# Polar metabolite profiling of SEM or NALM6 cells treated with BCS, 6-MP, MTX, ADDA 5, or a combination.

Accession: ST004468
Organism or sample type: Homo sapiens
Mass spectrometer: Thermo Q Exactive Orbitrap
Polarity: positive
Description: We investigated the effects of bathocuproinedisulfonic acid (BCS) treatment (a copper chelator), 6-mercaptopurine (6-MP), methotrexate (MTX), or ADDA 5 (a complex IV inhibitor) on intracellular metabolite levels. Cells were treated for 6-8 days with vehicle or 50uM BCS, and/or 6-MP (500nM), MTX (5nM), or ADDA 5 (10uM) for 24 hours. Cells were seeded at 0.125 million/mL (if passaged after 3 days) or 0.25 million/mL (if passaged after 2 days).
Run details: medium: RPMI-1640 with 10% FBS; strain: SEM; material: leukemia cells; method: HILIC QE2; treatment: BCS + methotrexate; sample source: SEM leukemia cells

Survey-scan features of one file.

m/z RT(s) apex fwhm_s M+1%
151.062 201 2.2e5 13 -
223.119 201 2.0e5 18 -
121.076 203 1.6e6 18 -
810.599 203 1.3e6 6 -
732.553 203 9.5e5 12 -
289.091 203 9.3e5 20 -
98.048 203 9.1e5 7 -
329.097 203 7.0e5 19 -
703.574 203 6.8e5 6 -
269.113 203 6.4e5 27 -
734.568 203 6.3e5 15 -
96.056 203 5.5e5 33 -
99.068 203 4.9e5 13 -
111.079 203 3.5e5 57 -
82.048 203 3.5e5 59 -
769.555 203 2.7e5 19 -
394.124 203 2.4e5 49 -
384.140 203 2.4e5 12 -
171.124 203 2.1e5 22 -
184.084 203 2.1e5 26 -
308.124 203 1.9e5 27 -
163.133 203 1.7e5 15 -
72.068 204 5.1e5 33 -
107.060 205 1.8e6 13 -
100.087 205 1.5e6 26 -
167.129 205 9.2e5 38 -
120.068 205 7.6e5 9 -
169.145 205 3.9e5 18 -
143.101 205 2.8e5 23 -
311.073 205 2.7e5 12 -
706.537 205 2.5e5 37 -
136.112 205 2.3e5 110 -
208.156 205 1.8e5 15 -
207.135 205 1.7e5 15 -
124.051 208 1.2e6 47 -
120.068 208 8.9e5 9 -
193.078 208 8.6e5 19 -
269.099 208 8.4e5 41 -
169.061 208 7.4e5 16 -
768.551 208 5.2e5 18 -
207.074 208 4.8e5 16 -
343.130 208 4.5e5 10 -
311.087 208 3.4e5 19 -
121.040 208 2.9e5 28 -
157.108 208 2.2e5 47 -
133.079 208 1.8e5 75 -
174.089 208 1.6e5 9 -
306.081 210 1.5e6 22 14
594.042 210 8.7e5 17 -
142.050 210 7.6e5 26 -
152.071 210 7.1e5 17 -
186.089 210 5.0e5 28 -
446.111 210 3.9e5 29 -
128.071 210 3.8e5 28 -
292.092 210 3.0e5 19 -
210.087 210 2.3e5 16 -
351.081 210 1.9e5 10 -
111.055 211 1.6e6 23 -
213.160 211 2.0e5 18 -
73.076 213 1.6e6 6 -
206.104 213 7.5e5 31 -
222.135 213 5.7e5 25 -
144.066 213 5.5e5 10 -
247.130 213 4.1e5 23 -
229.119 213 4.0e5 28 -
200.103 213 3.4e5 9 -
203.103 213 2.7e5 19 -
256.130 213 2.6e5 26 -
377.165 213 2.5e5 19 -
211.089 213 2.5e5 13 -
205.119 213 2.4e5 25 -
166.117 213 2.0e5 17 -
116.071 213 1.8e5 28 -
193.061 213 1.7e5 26 -
193.072 213 1.7e5 10 -
184.061 214 1.3e6 17 -
131.034 214 9.4e5 19 -
114.068 214 4.4e5 17 -
280.136 214 4.1e5 39 -
242.114 214 3.1e5 33 -
206.066 214 2.7e5 23 -
178.123 214 2.4e5 23 -
192.113 214 2.3e5 29 -
270.097 214 2.3e5 10 -
101.035 216 1.8e6 35 -
76.039 216 1.4e6 32 -
124.095 216 3.8e5 100 -
125.093 216 3.3e5 23 -
190.050 216 2.6e5 28 -
152.034 216 1.8e5 75 -
96.044 216 1.6e5 15 -
87.055 217 1.6e6 35 -
124.093 217 6.5e5 64 -
126.094 217 5.7e5 58 -
99.068 217 3.9e5 10 -
179.027 217 3.0e5 12 -
156.077 219 1.7e6 17 -
117.066 219 1.3e6 15 -
115.087 219 1.3e6 25 -
128.082 219 1.3e6 26 -
